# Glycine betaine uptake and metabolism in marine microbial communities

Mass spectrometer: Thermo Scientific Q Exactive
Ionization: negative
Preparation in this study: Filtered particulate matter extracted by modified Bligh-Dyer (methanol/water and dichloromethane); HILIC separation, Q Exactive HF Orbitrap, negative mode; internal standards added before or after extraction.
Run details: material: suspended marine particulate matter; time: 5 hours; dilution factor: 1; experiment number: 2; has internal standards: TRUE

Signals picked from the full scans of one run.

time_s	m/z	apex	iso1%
795	60.9829	1.3e6	-
797	60.8696	6.7e5	-
801	106.0399	4.7e6	-
801	107.0352	1.7e6	-
801	145.0510	1.0e6	-
802	83.0239	1.2e6	-
803	109.0396	1.2e6	-
803	60.8697	7.8e5	-
809	60.9831	1.3e6	-
810	132.0557	1.3e6	-
813	65.0133	8.6e5	-
813	68.0130	6.9e5	-
815	90.9702	1.5e6	-
816	60.8697	7.3e5	-
817	60.9827	1.1e6	-
822	61.0011	1.3e6	-
824	90.9702	1.6e6	-
824	60.8697	7.0e5	-
826	106.0399	3.2e6	-
829	109.0397	1.1e6	-
832	61.0005	1.5e6	-
836	60.9830	1.3e6	-
839	140.9764	6.8e6	-
839	95.9830	3.6e6	-
841	62.9961	8.0e6	-
842	60.9830	1.5e6	-
842	106.0399	6.3e6	-
842	107.0352	3.0e6	-
842	136.9391	2.0e6	-
842	132.0557	1.5e6	-
842	91.0290	8.4e5	-
842	118.0400	7.2e5	-
843	60.0079	1.9e6	-
845	60.9918	7.5e8	0
845	61.9952	1.1e7	-
845	97.2046	1.1e6	-
845	96.7141	1.1e6	-
846	97.9583	7.4e6	-
846	314.8647	4.1e6	16
846	216.9091	3.6e6	-
846	176.9162	1.8e6	-
847	96.9589	9.1e8	0
847	194.9270	1.6e8	-
847	79.9561	4.0e6	-
847	61.0005	1.7e6	-
847	292.8952	9.1e5	-
848	196.9228	1.4e7	-
848	196.9307	2.7e6	-
848	330.8421	1.8e6	-
850	96.9509	6.7e6	-
850	195.9265	2.4e6	-
852	106.0399	6.3e6	6
852	83.0239	2.1e6	-
852	109.0396	1.8e6	-
852	60.9830	1.5e6	-
852	68.0130	7.7e5	-
852	136.0507	6.8e5	-
854	216.8966	1.7e6	-
856	60.9879	7.8e6	-
856	107.0352	2.4e6	-
856	91.0290	9.0e5	-
856	65.0133	7.2e5	-
857	145.0511	1.1e6	-
857	152.9167	8.6e5	-
860	88.9869	2.1e6	-
860	118.9410	1.3e6	-
864	61.0005	1.4e6	-
865	109.0396	2.3e6	-
865	65.0133	8.9e5	-
865	92.0242	8.8e5	-
868	61.1144	9.2e5	-
868	60.8696	8.8e5	-
869	116.9275	6.7e5	-
878	61.0006	1.5e6	-
880	60.8697	8.0e5	-
889	60.9831	1.4e6	-
892	61.0004	1.5e6	-
892	60.8696	7.8e5	-
893	90.9702	1.7e6	-
896	61.0010	1.0e6	-
897	131.0353	6.7e5	-
898	132.0557	1.2e6	-
898	145.0510	8.2e5	-
902	60.9832	1.2e6	-
907	60.8697	7.6e5	-
908	60.9997	8.7e5	-
912	107.0352	2.2e6	-
912	109.0396	2.0e6	-
912	83.0239	1.9e6	-
912	145.0510	1.0e6	-
912	92.0242	7.8e5	-
912	136.0506	7.4e5	-
925	106.0399	3.9e6	-
926	60.9958	7.5e6	-
928	60.8696	8.9e5	-
929	60.9830	1.4e6	-
929	61.1144	8.9e5	-
934	106.0399	4.2e6	7
934	109.0396	1.6e6	-
934	83.0239	1.6e6	-
934	107.0352	1.5e6	-
934	145.0510	8.2e5	-
934	91.0290	7.1e5	-
936	90.9702	1.8e6	-
936	60.9830	1.3e6	-
936	132.0557	1.2e6	-
941	90.9702	1.6e6	-
943	116.9274	3.8e6	-
949	60.9829	1.5e6	-
949	60.8695	7.7e5	-
952	90.9702	1.9e6	-
954	61.0005	1.5e6	-
954	132.0557	1.0e6	-
954	145.0510	8.9e5	-
956	209.0088	8.6e5	-
960	60.8696	7.9e5	-
961	60.9831	1.4e6	-
965	61.0005	1.5e6	-
965	60.8696	7.5e5	-
967	90.9702	1.7e6	-
968	91.0290	7.1e5	-
969	74.9926	2.0e6	-
972	60.9830	1.3e6	-
974	60.8697	7.9e5	-
977	106.0399	4.1e6	-
977	107.0352	1.9e6	-
977	145.0510	8.3e5	-
978	90.9702	1.8e6	-
978	60.8697	7.6e5	-
979	60.9836	1.1e6	-
983	132.0557	8.6e5	-
985	60.9830	1.3e6	-
987	60.8697	8.7e5	-
988	107.0352	1.3e6	-
988	83.0239	1.1e6	-
990	60.9831	1.3e6	-
991	90.9702	1.9e6	-
993	61.0005	1.4e6	-
995	106.0399	4.9e6	-
995	145.0510	8.8e5	-
1000	90.9702	1.8e6	-
1003	61.0005	1.4e6	-
1005	60.9830	1.5e6	-
1006	60.8696	7.8e5	-
1006	61.1144	7.8e5	-
1015	60.9831	1.3e6	-
1018	60.8697	8.9e5	-
1025	61.0007	1.4e6	-
1028	60.9830	1.4e6	-
1030	60.9999	7.4e5	-
1031	60.8696	7.4e5	-
1032	60.9833	1.2e6	-
1032	107.0352	2.0e6	-
1033	60.8696	7.0e5	-
1034	90.9702	2.0e6	-
1035	106.0399	4.1e6	-
1036	60.0079	1.8e6	-
1037	60.9830	1.5e6	-
1042	60.9832	1.2e6	-
1048	60.8697	8.1e5	-
1050	60.9822	1.1e6	-
1054	90.9702	2.0e6	-
1055	60.9830	1.2e6	-
1058	60.9831	1.4e6	-
1061	90.9702	2.0e6	-
1061	61.0012	7.9e5	-
1061	60.8696	7.8e5	-
1063	60.9828	7.8e5	-
1064	106.0399	6.0e6	6
1064	107.0352	2.1e6	-
1064	109.0396	1.8e6	-
1064	83.0239	1.4e6	-
1064	132.0557	1.2e6	-
1064	145.0510	1.1e6	-
1064	91.0290	8.8e5	-
1064	136.0506	7.9e5	-
1064	65.0133	7.7e5	-
1064	131.0353	7.1e5	-
1064	148.0508	6.7e5	-
1067	61.0021	9.7e5	-
1068	60.8696	7.6e5	-
1069	60.9831	1.3e6	-
1071	145.0511	9.1e5	-
1071	65.0133	7.1e5	-
1072	90.9702	1.9e6	-
1072	60.8695	6.8e5	-
1073	61.0008	1.2e6	-
1078	61.0015	1.1e6	-
1080	90.9701	1.8e6	-
1080	60.8696	7.5e5	-
1082	121.0509	7.7e5	-
1082	122.0349	7.6e5	-
1082	163.0617	7.5e5	-
1082	136.0506	7.1e5	-
1084	65.0133	9.4e5	-
1086	106.0399	6.8e6	-
1086	107.0352	2.8e6	-
1086	109.0396	1.7e6	-
1086	145.0510	1.1e6	-
1086	92.0242	7.2e5	-
